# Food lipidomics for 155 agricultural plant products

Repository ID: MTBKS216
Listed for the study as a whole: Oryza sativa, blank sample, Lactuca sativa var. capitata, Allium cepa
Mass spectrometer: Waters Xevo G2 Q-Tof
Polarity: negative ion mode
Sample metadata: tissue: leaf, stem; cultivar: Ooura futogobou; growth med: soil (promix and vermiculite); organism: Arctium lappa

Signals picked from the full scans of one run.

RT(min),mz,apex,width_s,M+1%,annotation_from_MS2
5.72,559.4733,1.7e3,5,-,
5.72,870.6235,1.3e3,9,-,
5.72,825.6221,1.2e3,6,32,
5.72,976.7443,1.2e3,7,-,
5.72,840.6067,9.9e2,8,-,
5.73,797.6117,1.4e3,7,-,
5.74,908.6841,1.2e3,6,-,
5.74,916.7084,2.5e3,5,53,
5.74,870.7054,1.2e3,4,50,
5.74,968.6673,7.6e2,4,-,
5.76,423.4209,9.9e3,5,28,
5.76,824.6197,2.2e3,5,-,
5.76,907.6825,1.1e3,5,-,
5.77,933.6953,1.2e3,5,-,
5.78,886.6516,7.2e2,4,-,
5.79,813.6210,1.5e3,6,-,
5.79,797.5977,7.2e2,3,-,
5.79,869.6474,2.0e3,6,-,
5.80,871.6332,1.2e3,9,-,
5.80,870.6452,2.5e3,3,-,
5.80,503.4501,7.1e2,5,-,
5.80,812.6165,2.5e3,4,-,
5.80,881.6469,7.6e2,3,-,
5.83,1080.7419,8.1e2,4,-,
5.83,824.6248,7.5e2,1,-,
5.83,881.6535,1.2e3,4,67,
5.84,695.4679,9.9e2,6,-,
5.84,938.5486,6.7e2,7,-,
5.85,1079.7391,9.1e2,4,-,
5.85,719.6151,9.3e2,4,-,
5.86,682.6387,9.1e2,4,-,
5.86,728.6400,2.1e3,3,48,
5.86,870.6243,1.2e3,3,-,
5.87,718.6125,1.6e3,5,-,
5.87,745.6289,1.4e3,4,45,
5.87,671.4670,1.1e3,21,-,
5.87,720.6176,1.1e3,1,-,
5.87,547.4749,1.0e3,9,-,
5.87,800.6255,7.1e2,3,-,
5.88,593.5418,3.6e3,5,38,
5.88,857.6537,1.7e3,5,58,
5.88,640.5546,9.2e2,5,-,
5.88,812.6227,7.2e2,2,-,
5.88,563.5049,5.4e3,6,-,
5.88,693.4529,8.0e2,4,37,
5.90,564.5094,2.0e3,7,32,
5.90,565.5012,7.1e2,3,28,
5.90,639.5466,1.9e3,5,-,
5.91,178.8416,1.7e3,14,-,
5.91,937.5342,7.1e2,11,-,
5.91,728.6299,1.6e3,3,-,
5.91,939.5301,6.8e2,6,-,
5.91,727.6231,2.1e3,4,-,
5.91,700.6007,2.0e3,5,53,
5.91,695.4663,8.4e2,17,-,
5.93,710.6303,6.6e3,5,42,
5.93,740.6387,1.3e3,5,49,
5.93,780.6144,6.6e2,4,-,
5.94,664.6224,1.0e3,5,-,
5.96,883.6676,1.5e4,6,59,
5.96,757.6351,8.3e2,4,-,
5.97,873.6359,2.1e3,6,70,
5.99,587.5060,1.0e4,5,36,
6.03,924.6022,7.9e2,3,-,
6.05,517.4634,3.3e4,5,35,C34H61O3-
6.05,826.6325,9.5e3,6,51,PE 42:2; C47H90NO8P [M-H]-
6.05,764.6107,1.5e3,17,68,
6.11,869.5580,1.1e4,6,57,
6.15,505.4636,3.5e3,19,-,
6.15,712.6494,7.2e2,6,-,
6.15,937.5259,6.5e2,7,61,
6.15,589.5206,3.1e3,4,42,
6.17,543.4792,2.6e3,6,47,
6.18,859.6664,7.0e3,5,58,
6.18,754.6548,3.2e3,5,58,
6.18,708.6546,1.8e3,4,36,
6.18,849.6367,1.4e3,4,43,
6.18,765.6189,9.8e2,5,-,
6.19,744.6290,2.4e3,4,50,
6.19,755.6533,1.8e3,5,-,
6.19,695.4621,9.2e2,5,-,
6.19,870.6265,7.5e2,3,-,
6.19,671.4596,6.8e2,3,-,
6.20,771.6447,2.4e3,5,42,
6.20,806.6265,8.8e2,4,-,
6.21,587.5036,2.1e3,5,41,
6.21,761.5814,7.3e2,3,71,
6.22,1029.7614,2.0e3,5,76,
6.22,109.0408,7.7e2,1,-,
6.22,180.8403,7.5e2,17,-,
6.23,588.5056,1.4e3,1,-,
6.23,944.7418,8.6e2,5,-,
6.23,517.4652,8.4e2,4,-,
6.23,934.7083,7.9e2,5,61,
6.23,506.4663,1.6e3,11,-,
6.23,826.6279,6.8e2,6,-,
6.24,944.7305,9.5e2,2,-,
6.25,754.6623,1.0e3,1,-,
6.25,695.4706,8.3e2,3,-,
6.25,178.8427,1.4e3,13,-,
6.27,875.6480,9.1e2,5,-,
6.28,840.6513,1.2e3,5,-,
6.29,885.6828,3.2e3,5,64,
6.29,869.5557,1.5e3,4,-,
6.30,870.5474,8.9e2,2,-,
6.30,695.4686,8.4e2,3,-,
6.30,451.4528,6.5e3,5,35,
6.31,531.4796,4.4e3,5,44,
6.33,695.4640,1.3e3,4,-,
6.35,828.6457,9.0e2,4,24,
6.37,622.5716,1.2e3,5,-,
6.37,756.6698,7.2e2,4,56,
6.37,746.6404,7.1e2,4,-,
6.38,621.5724,2.8e3,4,-,
6.38,667.5789,2.5e3,4,49,
6.39,505.4703,6.8e2,2,-,
6.40,622.5787,1.0e3,3,56,
6.41,1005.7619,6.4e3,5,67,
6.41,1103.7340,8.5e2,4,59,
6.42,671.4660,1.1e3,15,-,
6.42,755.6477,9.1e2,4,-,
6.44,738.6637,1.9e3,4,55,
6.49,1031.7760,1.5e3,4,95,
6.49,693.4537,7.2e2,10,-,
6.51,178.8425,1.6e3,40,-,
6.51,764.6088,9.2e2,5,46,
6.52,695.4731,9.1e2,10,-,
6.53,854.6673,1.0e3,7,50,
6.55,1443.8792,6.7e2,4,-,
6.56,672.4747,6.8e2,6,37,
6.57,545.4947,7.8e4,6,39,C36H65O3-
6.57,1091.9961,2.5e3,4,88,
6.58,608.4907,4.4e3,6,47,
6.58,629.5283,7.2e2,4,-,
6.59,581.4719,1.2e3,5,-,
6.61,693.4485,8.6e2,4,-,
6.63,877.6644,7.1e2,3,-,
6.65,671.4672,1.2e3,11,-,
6.65,888.6980,8.1e2,5,-,
6.66,534.4948,1.0e3,15,-,
6.69,180.8406,9.2e2,17,-,
6.69,1443.9279,9.0e2,7,88,
6.69,571.5107,1.4e3,5,-,
6.69,176.8438,1.2e3,48,-,
6.72,671.4681,1.2e3,6,-,
6.72,572.5108,7.4e2,2,-,
6.73,533.4944,2.9e3,15,-,
6.74,671.4607,1.3e3,7,-,
6.75,1443.9240,1.0e3,6,-,
6.76,672.4703,7.0e2,4,-,
6.82,559.5102,2.9e3,5,-,
6.82,1033.7879,1.3e3,5,67,
6.82,671.4720,1.1e3,2,-,
6.82,180.8401,8.7e2,21,-,
6.82,109.0407,8.7e2,14,-,
6.83,560.5123,1.6e3,4,-,
6.83,695.4649,1.4e3,20,-,
6.84,480.4862,2.0e3,5,27,
6.85,693.4489,9.5e2,6,-,
6.86,479.4827,5.9e3,4,-,
6.86,1446.9401,1.1e3,3,86,
6.89,1445.9443,1.5e3,15,-,
6.89,669.4512,6.9e2,5,-,
6.89,862.6172,2.7e3,5,59,
6.89,533.4960,1.0e3,6,-,
6.90,863.6133,1.3e3,3,-,
6.94,696.4718,8.0e2,4,-,
6.96,1447.9390,6.5e2,4,-,
6.96,671.4659,1.5e3,22,-,
6.96,693.4569,7.9e2,3,-,
7.01,695.4656,1.4e3,12,-,
7.01,693.4459,8.9e2,3,-,
7.07,573.5259,6.9e3,5,45,C38H69O3-
7.10,794.6244,9.8e2,6,58,
7.10,672.4725,7.0e2,6,-,
7.10,1447.9604,1.2e3,9,65,
7.10,109.0405,8.7e2,5,-,
7.13,180.8416,7.6e2,4,-,
7.17,1448.9550,9.2e2,6,58,
7.19,1445.9326,8.4e2,7,-,
7.20,561.5249,1.2e3,6,-,
7.23,180.8388,8.8e2,8,-,
7.23,561.5297,1.3e3,11,31,
7.24,672.4721,6.6e2,6,-,
7.27,693.4517,7.7e2,9,-,
7.28,695.4637,1.3e3,14,-,
7.28,694.4474,7.6e2,2,-,
7.31,533.5301,7.4e2,5,-,
7.33,695.4708,9.7e2,4,-,
7.33,1445.9522,7.3e2,4,-,
7.34,178.8427,1.8e3,19,-,
7.34,176.8448,1.1e3,3,-,
7.36,507.5175,2.1e3,4,-,
7.37,693.4494,8.8e2,7,-,
7.38,561.5210,7.0e2,1,-,
7.42,180.8396,6.6e2,3,-,
7.42,1449.9785,6.5e2,1,-,
7.44,176.8431,1.1e3,10,-,
7.45,671.4692,1.4e3,13,29,
7.45,561.5322,7.2e2,3,-,
